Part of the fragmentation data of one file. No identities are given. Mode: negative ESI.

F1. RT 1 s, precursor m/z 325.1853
325.1848;10000
322.2307;170
319.0233;169
240.1616;169

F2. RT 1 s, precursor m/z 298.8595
205.2378;8782
132.5186;10000
106.7535;7172
105.1697;8224
90.6316;7581
84.2012;7078
74.0695;7726
68.5362;7645
57.8648;6542
55.5039;7436

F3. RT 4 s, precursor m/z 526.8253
520.2446;279
428.8445;322
330.8710;3662
312.8605;10000
294.8485;2356
200.9949;251
141.1781;314
52.9367;228

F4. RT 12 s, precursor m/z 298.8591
298.8599;8386
280.8494;10000
232.9046;9639
232.7342;6681

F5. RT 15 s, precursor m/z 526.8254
462.7158;317
330.8717;3933
312.8600;10000
294.8494;1399
189.2383;258
140.9743;239

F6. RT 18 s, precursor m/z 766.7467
581.6724;2717
472.8127;9214
454.7981;4092
436.7899;10000
361.2610;2224
229.7818;2251
225.1191;2065
110.8621;2515
96.9696;2449
89.8691;2144
80.9706;2285
75.9681;1899
66.9092;1970
55.9913;1702

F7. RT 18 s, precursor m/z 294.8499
211.0276;8423
98.9734;10000
96.9598;9948

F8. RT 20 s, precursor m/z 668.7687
584.4778;1593
539.0803;1564
472.8141;2240
454.8020;7749
438.1350;1736
436.7882;10000
297.9456;1649
250.1729;1324
194.9461;1680
155.0709;1338
103.1436;1279
96.9695;2749

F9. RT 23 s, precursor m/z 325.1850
325.1844;10000
313.7983;119
236.9568;118
194.8646;101
183.0126;181
138.8910;120
129.1625;109
120.9156;107

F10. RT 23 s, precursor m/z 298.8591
223.2652;8342
156.0141;9740
101.0650;10000
88.9009;9087

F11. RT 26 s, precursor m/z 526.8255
330.8710;5503
312.8603;10000
294.8490;2240
276.8386;487
229.2536;278
124.1250;256

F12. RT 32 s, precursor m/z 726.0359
629.0571;290
628.0578;10000
606.0748;1133
585.0519;894
516.0325;211
495.0201;653
444.0091;1343
424.9784;1743
401.9973;3281
384.9849;609
312.9486;709
300.9493;235
300.0486;541
282.0390;702
240.9291;862
216.9286;245
198.9183;1144
96.9697;227
78.9588;863

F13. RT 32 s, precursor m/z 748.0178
645.6267;2264
628.0555;10000
530.5515;2280
495.0271;2142
484.7979;2306
444.0071;2103
401.9966;2450
182.0070;1492
133.1571;1671
89.9585;1525
72.0177;1677

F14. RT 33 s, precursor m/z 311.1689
311.1692;10000
217.1197;181
183.0113;261
149.0965;55
146.0823;331

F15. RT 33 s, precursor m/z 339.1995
339.2001;10000
335.7035;310
241.0143;254
193.2006;247
185.0571;396
89.9013;229
74.0243;238
51.9832;211

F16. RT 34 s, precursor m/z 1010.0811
777.8138;10000
322.7417;9448
167.2391;8242
155.3328;8931
102.9981;8364
95.6742;7827
75.2813;7554

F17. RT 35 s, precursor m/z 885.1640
538.7836;10000
384.9724;9614
195.8456;7710
180.9151;7451

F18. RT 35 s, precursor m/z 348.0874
309.9680;328
256.2668;275
212.8395;2810
204.0566;550
163.9908;620
161.9942;1025
154.8808;1080
152.8840;1311
145.0620;1390
139.8963;244
126.8733;224
113.0246;320
109.9577;223
102.9568;482
100.0086;241
96.9222;2345
94.9251;10000
92.9279;3164

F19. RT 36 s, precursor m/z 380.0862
253.9814;335
244.8979;10000
228.9021;1388
227.9835;2510
225.9875;626
176.9103;4229
176.0106;2512
168.0282;1683
160.9158;451
118.0511;454
112.9857;1942
102.9569;8677
92.9280;7114

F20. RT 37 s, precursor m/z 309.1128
172.9411;364
168.0281;284
112.9858;1399
104.9540;10000
102.9569;329

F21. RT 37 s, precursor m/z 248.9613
112.9858;10000

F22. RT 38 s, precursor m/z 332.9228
180.9735;504
112.9858;10000

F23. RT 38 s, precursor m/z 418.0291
372.0235;203
351.0430;566
350.0409;10000
344.0316;486
316.0511;1322
304.0531;3953
260.8915;242
214.0489;740
199.0166;952
181.9896;1659
160.0074;674
128.0352;712
112.9858;1981

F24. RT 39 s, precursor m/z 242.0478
242.0470;844
175.0625;268
174.1081;234
174.0595;10000
168.0431;509
168.0280;730
131.0463;240
100.9679;2010
89.0243;716
78.9588;280

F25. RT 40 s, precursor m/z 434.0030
350.0418;10000
190.1397;1467
181.9904;1471
89.9238;1240

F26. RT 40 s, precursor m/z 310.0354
302.7346;433
264.1577;2705
242.1759;2708
242.0471;1138
225.9860;785
216.0476;10000
196.0415;3635
174.0594;3660
168.0278;1864
112.9857;8862
100.9672;440
94.9249;566
89.0241;944
68.9954;1771

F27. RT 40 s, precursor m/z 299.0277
299.0266;10000
282.9952;6230
266.9627;264
256.0367;200
208.9762;278
204.9711;445
162.9831;245
154.9738;1378
150.9887;475
145.0618;873
144.9921;228
131.0462;792
118.9928;818
112.9856;817
94.9251;380
78.9588;474

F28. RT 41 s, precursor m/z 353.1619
353.1608;10000
299.0259;589
282.1739;417
278.1400;387
254.8788;388
217.0872;2181
198.9179;713
142.0464;379
135.1167;381
96.9696;1482
78.9588;399
66.9909;416

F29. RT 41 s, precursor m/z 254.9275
186.9392;10000
154.0627;295
128.0353;268
112.9857;2520
104.0355;280
102.9571;911
78.9588;2881
68.9955;215

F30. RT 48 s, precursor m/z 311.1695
311.1689;10000
215.8432;230
168.9892;387
76.9825;211

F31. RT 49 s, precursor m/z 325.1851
325.1848;10000
215.7879;175
161.0756;177
150.8812;196
56.9123;144
55.0259;141

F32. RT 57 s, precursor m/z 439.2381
439.2378;10000
337.8903;257
330.2400;274
96.9697;1006
96.9602;417
68.9535;225

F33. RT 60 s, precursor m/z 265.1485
265.1481;10000
96.9601;2498

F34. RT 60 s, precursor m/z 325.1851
325.1846;10000
239.7529;101
158.8452;101
154.9292;112
76.0557;91
52.0389;89

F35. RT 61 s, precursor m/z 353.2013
353.2010;10000
316.8401;58
216.9291;273
198.9185;571
108.9114;55
96.9694;543
96.9601;999
78.9587;83

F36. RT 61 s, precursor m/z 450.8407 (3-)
1022.7267;435
953.7283;446
640.9307;427
523.4480;468
414.8080;805
396.7964;545
353.2019;2615
352.8598;2379
334.8507;7065
316.8413;5366
295.4118;429
245.9291;405
216.9285;10000
198.9180;4128
133.8544;364
132.6298;388
131.4506;349
109.9972;332
106.2327;362
96.9698;1553

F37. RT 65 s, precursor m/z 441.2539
441.2531;10000
248.9252;90
209.7683;88
169.1909;84
96.9601;673
85.8945;76
58.9139;65

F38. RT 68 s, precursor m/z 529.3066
529.3058;10000
356.0363;195
316.7064;256
96.9600;267

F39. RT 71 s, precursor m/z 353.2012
353.2005;10000
293.7707;214
216.9294;1604
198.9183;1992
184.9823;214
96.9695;2465
96.9602;922
78.9587;519

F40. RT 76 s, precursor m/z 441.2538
441.2525;10000
194.7904;346
107.3421;319
104.5814;324
101.3678;327
101.1761;355
96.9602;450
91.3237;2101
57.2864;264

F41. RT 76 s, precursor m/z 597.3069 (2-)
943.9576;494
597.3059;10000
348.2618;486
315.0483;2109
303.6277;424
281.2492;2844
266.7121;407
241.0116;1890
223.0022;528
181.8501;421
152.9960;5972
96.9695;502
91.3240;855
90.1171;430

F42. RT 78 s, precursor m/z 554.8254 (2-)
807.7881;1059
758.0471;1071
457.0811;979
456.8507;1443
438.8346;2047
422.2405;954
420.8258;10000
410.6273;972
402.8140;7323
340.8604;1353
318.8765;4160
300.8653;1864
216.9292;4839
198.9179;1406
197.6668;1133
170.5630;965
132.7746;819
81.8862;828

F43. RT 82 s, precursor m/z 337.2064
337.2062;10000
300.8668;1357
282.8568;132
216.9289;1241
198.9182;1750
180.9071;172
96.9697;1815
96.9603;922
78.9589;750

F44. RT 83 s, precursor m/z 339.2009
339.2005;10000
175.1526;225
139.5561;196
115.2840;226
89.6702;206
80.8776;206
63.6445;216
53.7493;200
52.2577;180
51.7454;156

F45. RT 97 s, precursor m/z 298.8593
164.1885;6641
147.1954;7076
145.9368;7203
126.9136;10000
91.0568;8398

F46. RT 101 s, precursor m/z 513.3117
513.3112;10000
346.1901;216
316.8696;1120
298.8579;361
178.0499;228
163.7927;232
96.9597;750

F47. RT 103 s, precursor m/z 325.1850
325.1844;10000
183.0111;130
73.0654;118
50.8979;92
50.0741;92

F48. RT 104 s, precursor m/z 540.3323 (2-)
731.5042;332
651.2392;356
643.5554;312
480.3085;6821
368.3048;277
310.0128;281
282.3367;268
262.7405;302
255.2335;10000
224.0708;414
159.9638;313
121.0837;299
118.8580;293
98.3362;281
90.9747;267

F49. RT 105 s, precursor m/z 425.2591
425.2582;10000
225.0329;445
198.0646;537
149.9756;487
132.1252;450
130.0808;492
108.1163;412
96.9600;667

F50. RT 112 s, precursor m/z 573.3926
513.3689;5044
353.9558;241
289.2965;493
288.2932;10000
224.0699;936
207.7814;222
133.0639;216
96.9696;298

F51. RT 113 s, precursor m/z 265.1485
265.1481;10000
96.9601;3181

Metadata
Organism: Homo sapiens
MS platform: Thermo Q Exactive Orbitrap
Method: negative polarity, reversed-phase C18
Strain: LNCaP AI
Material: LNCaP AI cells
Extract: butanol-methanol (1:1)
Run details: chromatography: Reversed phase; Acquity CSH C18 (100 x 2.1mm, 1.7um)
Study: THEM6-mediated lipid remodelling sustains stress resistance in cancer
